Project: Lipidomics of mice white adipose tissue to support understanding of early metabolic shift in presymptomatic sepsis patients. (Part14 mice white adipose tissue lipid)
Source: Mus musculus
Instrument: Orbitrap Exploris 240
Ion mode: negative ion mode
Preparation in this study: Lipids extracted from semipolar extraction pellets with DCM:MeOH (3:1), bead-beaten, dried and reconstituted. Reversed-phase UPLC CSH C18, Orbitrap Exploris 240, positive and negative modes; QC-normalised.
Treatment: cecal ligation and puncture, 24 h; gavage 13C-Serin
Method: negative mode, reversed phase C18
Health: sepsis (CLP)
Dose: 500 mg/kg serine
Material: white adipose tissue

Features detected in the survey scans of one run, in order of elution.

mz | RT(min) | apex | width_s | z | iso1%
855.133 | 7.58 | 2.3e5 | 8 | - | -
791.143 | 7.59 | 1.2e6 | 9 | 1 | 47
954.049 | 7.59 | 1.1e6 | 7 | 1 | 63
860.185 | 7.59 | 5.8e5 | 8 | 1 | 71
942.021 | 7.59 | 4.6e5 | 7 | - | -
653.088 | 7.59 | 3.0e5 | 8 | - | -
880.152 | 7.59 | 2.2e5 | 6 | 1 | 77
1008.148 | 7.59 | 2.1e5 | 7 | 1 | 95
853.134 | 7.59 | 2.1e5 | 8 | - | -
854.134 | 7.59 | 2.0e5 | 9 | - | -
227.493 | 7.59 | 1.5e5 | 8 | - | -
819.155 | 7.60 | 1.2e6 | 8 | 1 | 50
946.155 | 7.60 | 3.7e5 | 7 | - | -
982.085 | 7.60 | 3.1e5 | 9 | 1 | 79
863.182 | 7.60 | 1.6e5 | 8 | - | -
918.205 | 7.60 | 1.6e5 | 8 | - | -
818.157 | 7.61 | 1.4e6 | 8 | - | -
727.107 | 7.61 | 1.1e6 | 8 | 1 | 74
815.178 | 7.61 | 9.8e5 | 9 | 1 | 78
580.495 | 7.61 | 8.8e5 | 7 | 1 | 49
894.159 | 7.61 | 6.1e5 | 9 | - | -
859.185 | 7.61 | 6.0e5 | 9 | - | -
966.089 | 7.61 | 2.9e5 | 5 | - | -
838.186 | 7.61 | 2.8e5 | 8 | 1 | 36
654.089 | 7.61 | 2.4e5 | 8 | - | -
977.131 | 7.61 | 2.3e5 | 5 | 1 | 83
920.562 | 7.61 | 1.6e5 | 10 | 1 | 82
962.080 | 7.62 | 7.6e5 | 7 | 1 | 79
203.087 | 7.62 | 6.5e5 | 14 | - | -
203.074 | 7.62 | 2.8e5 | 14 | - | -
570.466 | 7.62 | 2.1e5 | 7 | - | -
858.187 | 7.62 | 1.6e5 | 8 | - | -
810.528 | 7.63 | 9.5e5 | 9 | 1 | 50
201.071 | 7.63 | 2.3e5 | 5 | - | -
744.562 | 7.63 | 1.8e5 | 7 | - | -
730.106 | 7.64 | 3.8e5 | 7 | 1 | 41
955.119 | 7.64 | 3.2e5 | 6 | - | -
953.119 | 7.64 | 3.1e5 | 7 | - | -
860.518 | 7.64 | 2.9e5 | 11 | - | -
743.209 | 7.64 | 2.3e5 | 5 | - | -
297.153 | 7.64 | 1.6e5 | 27 | - | -
931.154 | 7.66 | 2.9e5 | 5 | - | -
1061.474 | 7.66 | 2.5e5 | 9 | - | -
687.150 | 7.66 | 2.1e5 | 6 | - | -
916.539 | 7.66 | 2.0e5 | 10 | - | -
1017.488 | 7.66 | 1.7e5 | 10 | - | -
949.499 | 7.66 | 1.6e5 | 9 | - | -
928.505 | 7.66 | 1.5e5 | 8 | - | -
819.549 | 7.67 | 3.4e5 | 12 | - | -
1001.507 | 7.67 | 3.3e5 | 10 | - | -
685.151 | 7.67 | 3.1e5 | 7 | - | -
984.528 | 7.67 | 1.7e5 | 5 | - | -
1006.522 | 7.67 | 1.5e5 | 9 | - | -
967.172 | 7.67 | 1.5e5 | 7 | 1 | 97
922.494 | 7.68 | 2.2e5 | 10 | - | -
834.565 | 7.68 | 2.0e5 | 9 | - | -
792.531 | 7.69 | 7.7e5 | 10 | 1 | 44
938.534 | 7.69 | 5.7e5 | 10 | 1 | 52
858.117 | 7.69 | 1.9e5 | 6 | 1 | 86
857.119 | 7.69 | 1.9e5 | 8 | - | -
994.489 | 7.69 | 1.8e5 | 10 | - | -
917.542 | 7.69 | 1.6e5 | 8 | - | -
932.518 | 7.70 | 1.2e6 | 10 | 1 | 61
952.096 | 7.70 | 7.4e5 | 7 | 1 | 69
854.522 | 7.70 | 3.8e5 | 10 | 1 | 60
847.086 | 7.70 | 3.2e5 | 7 | 1 | 81
886.521 | 7.70 | 3.0e5 | 9 | - | -
1068.492 | 7.70 | 2.8e5 | 11 | - | -
686.152 | 7.70 | 2.3e5 | 7 | - | -
948.490 | 7.70 | 2.2e5 | 8 | - | -
1008.540 | 7.70 | 2.0e5 | 6 | - | -
969.172 | 7.70 | 1.8e5 | 6 | - | -
231.932 | 7.70 | 1.7e5 | 23 | - | -
828.196 | 7.70 | 1.7e5 | 7 | - | -
593.122 | 7.71 | 1.2e6 | 8 | - | -
882.055 | 7.71 | 8.0e5 | 11 | 1 | 81
594.123 | 7.71 | 8.0e5 | 8 | - | -
821.189 | 7.71 | 7.6e5 | 8 | 1 | 79
829.193 | 7.71 | 7.6e5 | 8 | - | -
757.190 | 7.71 | 7.5e5 | 7 | 1 | 77
505.051 | 7.71 | 7.4e5 | 6 | 1 | 39
830.193 | 7.71 | 6.8e5 | 6 | 1 | 79
445.084 | 7.71 | 4.4e5 | 7 | 1 | 44
916.166 | 7.71 | 4.2e5 | 8 | 1 | 75
942.067 | 7.71 | 2.7e5 | 6 | 1 | 60
207.976 | 7.71 | 2.2e5 | 27 | - | -
642.107 | 7.71 | 2.0e5 | 5 | - | -
1130.463 | 7.71 | 1.9e5 | 10 | 1 | 62
820.188 | 7.72 | 8.3e5 | 8 | - | -
900.120 | 7.72 | 6.9e5 | 7 | 1 | 67
993.487 | 7.72 | 3.2e5 | 10 | - | -
1062.476 | 7.72 | 3.0e5 | 11 | 1 | 41
850.083 | 7.72 | 1.7e5 | 9 | - | -
861.521 | 7.72 | 1.7e5 | 7 | - | -
643.106 | 7.72 | 1.6e5 | 6 | - | -
884.053 | 7.73 | 8.9e5 | 12 | 1 | 67
221.025 | 7.73 | 5.8e5 | 23 | - | -
794.530 | 7.73 | 3.2e5 | 10 | 1 | 45
890.090 | 7.73 | 2.9e5 | 10 | 1 | 80
887.530 | 7.73 | 2.1e5 | 10 | - | -
